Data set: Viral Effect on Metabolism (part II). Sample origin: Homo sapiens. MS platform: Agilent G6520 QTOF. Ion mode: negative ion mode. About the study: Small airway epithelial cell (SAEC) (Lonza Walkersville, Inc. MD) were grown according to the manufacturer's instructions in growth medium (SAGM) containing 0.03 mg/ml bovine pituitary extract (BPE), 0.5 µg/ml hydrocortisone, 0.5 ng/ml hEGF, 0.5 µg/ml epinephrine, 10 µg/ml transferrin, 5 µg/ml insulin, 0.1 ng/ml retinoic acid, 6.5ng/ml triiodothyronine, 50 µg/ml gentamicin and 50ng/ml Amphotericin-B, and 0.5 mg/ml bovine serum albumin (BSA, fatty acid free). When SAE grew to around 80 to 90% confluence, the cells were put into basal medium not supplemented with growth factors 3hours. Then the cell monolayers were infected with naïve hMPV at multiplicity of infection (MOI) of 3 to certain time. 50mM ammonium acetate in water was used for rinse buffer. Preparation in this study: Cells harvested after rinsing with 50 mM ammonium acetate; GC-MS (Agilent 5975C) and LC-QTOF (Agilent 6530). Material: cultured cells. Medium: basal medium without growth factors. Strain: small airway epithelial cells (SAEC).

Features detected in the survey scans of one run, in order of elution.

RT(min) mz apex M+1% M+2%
9.87 258.056 1.5e3 - -
9.87 707.126 1.4e3 - -
9.89 194.059 1.1e3 - -
9.90 322.085 1.6e3 - -
9.92 195.083 1.5e3 - -
9.94 181.005 3.1e3 - -
9.95 255.106 2.3e3 - -
9.95 840.247 1.1e3 - -
9.97 435.124 3.0e3 - -
9.97 357.038 2.4e3 - -
9.99 693.265 2.2e3 - -
9.99 236.078 1.2e3 - -
9.99 433.283 1.1e3 - -
9.99 172.005 1.1e3 - -
10.00 967.203 1.1e3 - -
10.02 241.092 2.5e3 - -
10.02 205.057 1.2e3 - -
10.04 1035.305 2.0e3 - -
10.04 910.383 1.2e3 - -
10.05 953.345 1.3e3 - -
10.05 522.278 1.0e3 - -
10.07 782.233 1.4e3 - -
10.07 743.179 1.2e3 - -
10.07 219.083 1.2e3 - -
10.07 1042.315 1.1e3 - -
10.07 671.177 1.0e3 - -
10.10 130.045 1.9e3 - -
10.10 467.148 1.2e3 - -
10.10 715.243 1.2e3 - -
10.12 581.170 2.1e3 31 -
10.12 662.178 1.6e3 55 -
10.12 305.075 1.1e3 - -
10.14 683.155 2.6e3 - -
10.14 967.189 1.1e3 - -
10.15 201.030 1.6e3 - -
10.15 417.069 1.5e3 - -
10.15 301.070 1.3e3 - -
10.17 343.073 2.4e3 - -
10.17 909.367 2.4e3 - -
10.17 479.184 2.4e3 - -
10.17 861.235 2.2e3 40 -
10.17 1055.287 1.2e3 - -
10.19 795.206 1.9e3 41 -
10.20 1021.332 2.0e3 31 -
10.20 357.044 1.8e3 - -
10.20 281.098 1.6e3 - -
10.20 718.390 1.0e3 - -
10.22 565.104 1.5e3 - -
10.22 262.073 1.5e3 - -
10.22 717.398 1.3e3 - -
10.22 345.006 1.1e3 - -
10.22 595.145 1.1e3 - -
10.24 908.271 3.0e3 - -
10.24 602.157 2.3e3 - -
10.24 403.095 2.0e3 - -
10.24 649.197 1.8e3 58 -
10.24 322.083 1.7e3 - -
10.24 945.212 1.5e3 - -
10.24 840.255 1.2e3 48 -
10.25 879.190 1.3e3 - -
10.25 780.027 1.2e3 - -
10.25 269.244 1.1e3 - -
10.27 930.256 2.1e3 - -
10.27 619.112 1.2e3 - -
10.29 455.166 1.8e3 - -
10.29 241.215 1.7e3 - -
10.29 767.145 1.6e3 - -
10.29 258.057 1.5e3 - -
10.29 470.118 1.5e3 - -
10.30 1167.261 2.3e3 - -
10.30 801.216 1.7e3 - -
10.30 365.265 1.3e3 - -
10.32 690.390 2.2e3 - -
10.32 589.064 2.2e3 - -
10.32 688.371 1.9e3 - -
10.32 1125.295 1.8e3 - -
10.32 991.166 1.7e3 - -
10.32 901.172 1.1e3 - -
10.32 192.066 1.1e3 - -
10.34 451.161 3.1e3 - -
10.34 707.115 2.4e3 - -
10.34 865.469 1.8e3 - -
10.34 691.378 1.7e3 - -
10.34 205.059 1.3e3 - -
10.34 967.200 1.2e3 59 -
10.34 1036.204 1.2e3 - -
10.34 923.166 1.1e3 - -
10.34 1189.243 1.0e3 - -
10.35 863.490 2.8e3 56 -
10.35 837.474 2.2e3 55 -
10.35 719.396 2.0e3 42 -
10.35 286.102 1.7e3 - -
10.35 663.382 1.7e3 55 -
10.35 929.163 1.7e3 - -
10.35 672.371 1.5e3 - -
10.35 463.065 1.3e3 - -
10.35 776.144 1.3e3 - -
10.35 702.380 1.2e3 - -
10.35 718.388 1.2e3 - -
10.35 648.339 1.1e3 - -
10.35 909.177 1.1e3 - -
10.37 419.051 2.7e3 - -
10.37 704.370 2.5e3 - -
10.37 390.116 2.1e3 - -
10.37 1013.145 1.8e3 - -
10.37 663.078 1.8e3 - -
10.37 692.158 1.6e3 - -
10.37 633.299 1.5e3 - -
10.37 493.122 1.4e3 - -
10.37 715.408 1.3e3 - -
10.37 674.356 1.3e3 - -
10.37 901.164 1.1e3 - -
10.39 529.041 2.5e3 - -
10.39 518.183 2.2e3 - -
10.39 705.386 2.1e3 46 -
10.39 527.150 2.0e3 - -
10.39 717.398 1.9e3 - -
10.39 687.105 1.9e3 - -
10.39 641.090 1.7e3 - -
10.39 676.357 1.5e3 51 -
10.39 647.342 1.4e3 - -
10.39 745.417 1.3e3 - -
10.39 747.413 1.3e3 - -
10.39 716.395 1.1e3 - -
10.39 746.419 1.0e3 - -
10.39 621.333 1.0e3 - -
10.40 689.397 3.0e3 - -
10.40 359.034 2.4e3 - -
10.40 357.039 2.1e3 - -
10.40 538.043 2.1e3 - -
10.40 731.407 2.1e3 73 -
10.40 313.081 1.8e3 - -
10.40 478.178 1.8e3 - -
10.40 1035.123 1.6e3 - -
10.40 315.044 1.6e3 - -
10.40 448.049 1.4e3 - -
10.40 730.387 1.3e3 - -
10.40 561.128 1.3e3 - -
10.40 798.126 1.3e3 - -
10.40 866.459 1.2e3 - -
10.40 729.103 1.2e3 - -
10.40 703.385 1.2e3 - -
10.40 754.161 1.1e3 - -
10.40 569.029 1.1e3 - -
10.42 516.063 2.3e3 - -
10.42 1030.013 1.9e3 - -
10.42 553.003 1.7e3 - -
10.42 337.984 1.1e3 - -
10.44 527.142 2.4e3 - -
10.44 487.019 2.3e3 - -
10.44 793.057 2.1e3 - -
10.44 314.023 1.5e3 - -
10.44 371.076 1.4e3 - -
10.44 859.029 1.3e3 - -
10.44 427.022 1.1e3 - -
10.45 590.253 2.4e3 - -
10.45 422.993 2.1e3 - -
10.45 644.007 1.3e3 - -
10.45 205.054 1.1e3 - -
10.45 706.997 1.1e3 - -
10.45 530.964 1.1e3 - -
10.45 272.014 1.0e3 - -
10.47 301.054 2.1e3 - -
10.47 330.982 1.7e3 - -
10.47 663.374 1.5e3 - -
10.47 676.923 1.1e3 - -
10.47 292.044 1.1e3 - -
10.49 195.084 2.5e3 - -
10.49 225.080 2.1e3 - -
10.49 337.233 2.1e3 - -
10.49 660.949 2.0e3 - -
10.49 462.992 1.5e3 - -
10.49 421.012 1.5e3 - -
10.49 607.381 1.3e3 - -
10.49 526.967 1.1e3 - -
10.50 241.217 2.0e3 - -
10.50 143.021 1.7e3 - -
10.50 279.062 1.3e3 - -
10.50 246.005 1.2e3 - -
10.50 474.956 1.2e3 - -
10.50 323.021 1.2e3 - -
10.50 548.216 1.1e3 - -
10.50 606.356 1.1e3 - -
10.50 275.101 1.1e3 - -
10.50 244.985 1.1e3 - -
10.50 178.983 1.0e3 - -
10.50 616.958 1.0e3 - -
10.52 258.985 2.2e3 - -
10.52 218.986 1.8e3 - -
10.52 682.930 1.7e3 - -
10.52 401.936 1.5e3 - -
10.52 392.858 1.1e3 - -
10.54 563.320 1.8e3 55 53
10.54 194.939 1.6e3 - -
10.54 178.057 1.4e3 - -
10.54 367.116 1.4e3 - -
10.54 467.910 1.4e3 - -
10.54 192.069 1.2e3 - -
10.54 362.972 1.1e3 - -
10.54 494.293 1.0e3 - -
10.55 295.973 2.3e3 - -
10.55 387.025 2.2e3 - -
10.55 211.063 1.8e3 - -
10.55 580.344 1.6e3 - -
10.55 492.987 1.5e3 - -
10.55 220.067 1.3e3 - -
10.57 190.010 2.7e3 - -
10.57 242.946 1.6e3 - -
10.57 262.950 1.4e3 - -
10.57 755.447 1.1e3 - -
10.59 434.946 3.0e3 - -
10.59 235.181 1.8e3 - -
10.59 494.969 1.1e3 - -
10.59 544.969 1.1e3 - -
10.59 754.430 1.1e3 - -
10.60 392.935 2.4e3 - -
10.60 382.983 1.9e3 - -
10.60 427.014 1.3e3 - -
10.60 291.096 1.2e3 - -
10.60 418.085 1.1e3 - -
10.62 450.976 2.0e3 - -
10.62 480.968 1.5e3 - -
10.62 394.976 1.4e3 - -
10.62 458.905 1.4e3 - -
10.64 275.098 1.2e3 - -
10.64 473.282 1.1e3 - -
10.65 263.012 3.1e3 - -
10.65 249.032 2.5e3 - -
10.65 516.946 1.4e3 - -
10.65 340.989 1.1e3 - -
10.65 127.001 1.0e3 - -
10.67 330.979 1.7e3 - -
10.67 328.896 1.3e3 - -
10.67 189.944 1.3e3 - -
10.67 329.985 1.0e3 - -
10.67 532.952 1.0e3 - -
10.69 177.985 1.6e3 - -
10.69 354.856 1.4e3 - -
10.69 165.016 1.3e3 - -
10.69 300.988 1.2e3 - -
10.70 612.795 2.8e3 - -
10.70 225.081 1.8e3 - -
10.70 607.377 1.5e3 - -
10.70 247.984 1.4e3 - -
10.70 146.045 1.4e3 - -
10.70 192.067 1.4e3 - -
10.72 180.952 2.0e3 - -
10.72 392.863 1.5e3 - -
10.72 368.893 1.5e3 - -
10.72 304.936 1.5e3 - -
10.72 375.005 1.4e3 - -
10.74 99.006 2.7e3 - -
10.74 824.723 2.3e3 - -
10.74 242.948 2.2e3 - -
10.74 209.069 2.2e3 - -
10.74 222.929 2.1e3 - -
10.74 302.948 1.8e3 - -
10.74 546.824 1.7e3 - -
10.74 178.984 1.2e3 - -
10.75 277.020 1.8e3 - -
10.75 444.972 1.6e3 - -
10.75 156.986 1.5e3 - -
10.75 450.833 1.2e3 - -
10.75 840.698 1.1e3 - -
10.77 434.855 2.4e3 - -
10.77 162.961 1.8e3 - -
10.77 301.057 1.2e3 - -
10.77 447.022 1.1e3 - -
10.77 544.960 1.1e3 - -
10.77 426.998 1.1e3 - -
10.79 456.835 2.2e3 - -
10.79 416.890 1.8e3 - -
10.79 238.957 1.4e3 - -
10.79 930.687 1.4e3 - -
10.79 540.819 1.3e3 - -
10.79 365.260 1.3e3 - -
10.79 135.971 1.2e3 - -
10.79 248.054 1.0e3 - -
10.79 512.832 1.0e3 - -
10.80 376.906 3.1e3 - -
10.80 466.955 1.7e3 - -
10.80 275.103 1.7e3 - -
10.80 247.982 1.5e3 - -
10.80 276.942 1.5e3 - -
10.80 556.794 1.3e3 - -
10.80 337.030 1.2e3 - -
10.80 718.758 1.1e3 - -
10.82 360.991 2.0e3 - -
10.82 458.828 1.1e3 - -
10.84 350.868 2.8e3 - -
10.84 352.861 2.7e3 - -
10.84 329.061 2.0e3 - -
10.84 262.947 1.8e3 - -
10.84 146.046 1.8e3 - -
10.84 277.015 1.7e3 - -
10.84 522.806 1.4e3 - -
10.85 416.841 2.4e3 - -
10.85 246.898 2.4e3 - -
10.85 339.040 2.3e3 - -
10.85 286.905 1.7e3 - -
10.85 353.017 1.2e3 - -
10.87 326.910 1.4e3 - -
10.87 304.932 1.3e3 - -
10.87 628.771 1.1e3 - -
10.87 288.895 1.0e3 - -
10.89 562.799 1.7e3 - -
10.89 337.038 1.2e3 - -
10.90 347.887 1.2e3 - -
10.90 544.970 1.1e3 - -
10.92 532.937 1.3e3 - -
10.94 134.973 2.1e3 - -
10.94 145.059 1.2e3 - -
10.94 176.930 1.1e3 - -
10.95 192.068 1.8e3 - -
10.95 382.979 1.3e3 - -
10.95 194.982 1.0e3 - -
10.97 330.982 1.9e3 - -
10.99 178.981 1.2e3 - -
10.99 511.314 1.0e3 - -
11.00 205.053 2.4e3 - -
11.00 217.003 1.1e3 - -
11.00 414.996 1.1e3 - -
11.00 248.050 1.0e3 - -
11.02 217.084 1.5e3 - -
11.02 215.036 1.1e3 - -
11.02 207.199 1.1e3 - -
11.04 333.066 2.5e3 - -
11.04 568.953 2.4e3 - -
11.04 502.983 2.4e3 - -
11.04 229.076 1.2e3 - -
11.04 262.076 1.1e3 - -
11.04 518.959 1.0e3 - -
11.05 309.102 2.1e3 - -
11.05 277.019 1.5e3 - -
11.05 489.286 1.5e3 - -
11.05 608.945 1.3e3 - -
11.05 412.993 1.1e3 - -
11.05 328.893 1.1e3 - -
11.05 706.996 1.0e3 - -
11.07 286.105 1.6e3 - -
11.07 430.974 1.5e3 - -
11.07 341.047 1.4e3 - -
11.07 218.985 1.4e3 - -
11.07 195.084 1.4e3 - -
11.07 439.027 1.2e3 - -
11.09 269.043 2.4e3 - -
11.09 273.043 1.7e3 - -
11.09 211.065 1.6e3 - -
11.09 286.904 1.3e3 - -
11.10 380.976 1.5e3 - -
11.12 513.292 1.3e3 - -
11.12 174.954 1.2e3 - -
11.12 217.088 1.1e3 - -
11.14 472.253 1.4e3 - -
11.15 163.050 1.9e3 - -
11.15 463.287 1.1e3 - -
11.15 271.027 1.0e3 - -
11.17 339.038 2.1e3 - -
11.17 461.292 2.0e3 - -
11.19 255.026 2.8e3 - -
11.19 177.984 1.4e3 - -
11.19 349.097 1.1e3 - -
11.20 391.238 1.1e3 - -
11.22 286.102 1.6e3 - -
11.22 334.142 1.4e3 - -
11.22 245.046 1.3e3 - -
11.24 755.452 1.0e3 63 -
11.25 448.264 1.5e3 - -
11.25 430.971 1.5e3 - -
11.25 529.287 1.1e3 - -
11.25 609.357 1.1e3 - -
11.27 416.846 1.9e3 - -
11.27 410.993 1.5e3 - -
11.29 430.979 1.1e3 - -
11.29 530.286 1.0e3 - -
11.30 511.321 1.4e3 - -
11.30 382.975 1.2e3 - -
11.32 309.029 1.2e3 - -
11.32 358.166 1.2e3 - -
11.34 209.069 2.5e3 - -
11.34 502.257 1.0e3 - -
11.35 373.056 1.5e3 - -
11.35 449.287 1.4e3 - -
11.37 259.070 2.1e3 - -
11.39 194.940 2.9e3 - -
11.39 345.083 2.2e3 - -
11.39 235.181 1.6e3 - -
11.39 302.945 1.3e3 - -
11.40 305.024 2.4e3 - -
11.40 489.284 2.3e3 33 -
11.40 329.065 1.2e3 - -
11.42 313.185 2.5e3 - -
11.42 275.104 1.5e3 - -
11.42 608.381 1.2e3 - -
11.42 418.248 1.2e3 - -
11.42 503.273 1.2e3 - -
11.42 448.260 1.1e3 - -
11.44 156.987 2.1e3 - -
11.44 262.954 1.6e3 - -
11.44 430.973 1.6e3 - -
